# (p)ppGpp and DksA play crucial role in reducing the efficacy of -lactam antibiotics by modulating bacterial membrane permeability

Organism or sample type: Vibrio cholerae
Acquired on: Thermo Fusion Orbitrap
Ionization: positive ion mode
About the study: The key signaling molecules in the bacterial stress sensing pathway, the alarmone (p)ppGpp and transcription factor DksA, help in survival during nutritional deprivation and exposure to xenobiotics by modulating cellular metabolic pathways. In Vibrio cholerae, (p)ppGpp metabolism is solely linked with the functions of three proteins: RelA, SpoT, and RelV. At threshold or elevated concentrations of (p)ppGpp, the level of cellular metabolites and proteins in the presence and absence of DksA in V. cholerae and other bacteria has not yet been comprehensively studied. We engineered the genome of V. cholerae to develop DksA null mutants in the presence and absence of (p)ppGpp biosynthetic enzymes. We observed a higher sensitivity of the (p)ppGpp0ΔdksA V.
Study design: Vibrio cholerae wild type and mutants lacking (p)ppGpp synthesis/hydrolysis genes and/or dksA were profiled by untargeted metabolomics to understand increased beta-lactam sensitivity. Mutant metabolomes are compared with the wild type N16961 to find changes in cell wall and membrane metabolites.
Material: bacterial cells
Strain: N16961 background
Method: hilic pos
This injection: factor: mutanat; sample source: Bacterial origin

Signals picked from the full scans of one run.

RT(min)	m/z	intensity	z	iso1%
5.47	158.9811	9.8e3	-	-
5.47	191.8871	8.5e3	-	-
5.47	158.0965	6.8e3	-	-
5.47	273.1673	6.5e3	-	-
5.47	427.3784	5.8e3	-	-
5.47	632.4213	4.9e3	-	-
5.50	473.2648	6.1e4	-	-
5.50	414.2154	5.4e4	-	-
5.50	376.2596	5.3e4	-	-
5.50	198.0873	4.4e4	-	-
5.50	468.5819	3.0e4	-	-
5.50	155.0816	1.6e4	-	-
5.50	692.3772	8.7e3	-	-
5.50	676.4028	8.6e3	-	-
5.50	450.6107	7.0e3	-	-
5.50	548.5065	6.9e3	-	-
5.50	622.4392	6.5e3	-	-
5.50	678.4003	6.5e3	-	-
5.50	520.5237	6.2e3	-	-
5.50	115.0503	5.7e3	-	-
5.50	436.6340	5.4e3	-	-
5.50	188.1645	5.3e3	-	-
5.50	388.3424	4.7e3	-	-
5.53	272.2466	3.2e4	-	-
5.53	470.5792	2.7e4	-	-
5.53	193.9980	1.7e4	-	-
5.53	119.0162	1.1e4	-	-
5.53	590.5851	8.1e3	-	-
5.53	226.1551	7.1e3	-	-
5.53	99.0806	6.8e3	-	-
5.53	540.5173	6.6e3	-	-
5.53	424.7487	5.9e3	-	-
5.53	708.3507	5.9e3	-	-
5.53	696.3714	5.4e3	-	-
5.53	606.5592	4.8e3	-	-
5.56	215.1390	6.1e4	-	-
5.56	244.7869	2.6e4	-	-
5.56	165.0546	2.3e4	-	-
5.56	136.0758	1.9e4	-	-
5.56	203.0811	9.0e3	-	-
5.56	79.9899	8.3e3	-	-
5.56	245.1689	7.3e3	-	-
5.56	202.1438	7.2e3	-	-
5.56	198.0074	6.2e3	-	-
5.56	351.3298	5.8e3	-	-
5.56	437.6424	5.6e3	-	-
5.59	345.2690	1.4e4	-	-
5.59	324.9678	1.1e4	-	-
5.59	166.0517	1.1e4	-	-
5.59	148.0394	7.3e3	-	-
5.59	255.2431	6.2e3	-	-
5.59	722.5097	6.0e3	-	-
5.59	530.6293	4.8e3	-	-
5.59	133.0860	4.5e3	-	-
5.59	269.2111	4.5e3	-	-
5.62	175.1441	4.8e4	-	-
5.62	205.1183	3.8e4	-	-
5.62	306.9956	2.9e4	-	-
5.62	396.9022	2.6e4	-	-
5.62	199.0012	2.1e4	-	-
5.62	191.9824	1.9e4	-	-
5.62	384.1532	1.8e4	-	-
5.62	269.0396	1.7e4	-	-
5.62	472.8320	1.5e4	-	-
5.62	398.8996	1.5e4	-	-
5.62	380.9282	1.4e4	-	-
5.62	204.1594	1.3e4	-	-
5.62	199.0390	1.3e4	-	-
5.62	470.8346	1.2e4	-	-
5.62	454.8608	1.1e4	-	-
5.62	145.0972	1.0e4	-	-
5.62	183.0614	9.2e3	-	-
5.62	593.3658	8.4e3	-	-
5.62	456.8578	8.0e3	-	-
5.62	544.7671	7.8e3	-	-
5.62	127.0867	7.7e3	-	-
5.62	278.1962	6.3e3	-	-
5.62	418.7318	6.1e3	-	-
5.62	530.7906	6.1e3	-	-
5.62	116.9860	5.7e3	-	-
5.65	244.1656	5.6e4	-	-
5.65	70.0653	4.9e4	-	-
5.65	162.1125	4.3e4	-	-
5.65	222.9406	3.1e4	-	-
5.65	329.1642	1.7e4	-	-
5.65	206.9666	1.3e4	-	-
5.65	130.0863	1.3e4	-	-
5.65	142.0863	1.1e4	-	-
5.65	159.1493	1.1e4	-	-
5.65	191.1213	1.1e4	-	-
5.65	174.1489	1.0e4	-	-
5.65	410.7592	8.9e3	-	-
5.65	546.7648	8.9e3	-	-
5.65	84.0809	8.6e3	-	-
5.65	283.1653	7.8e3	-	-
5.65	528.7934	7.0e3	-	-
5.65	117.1136	6.7e3	-	-
5.65	468.7177	5.0e3	-	-
5.65	173.0921	4.3e3	-	-
5.68	253.2023	2.4e4	-	-
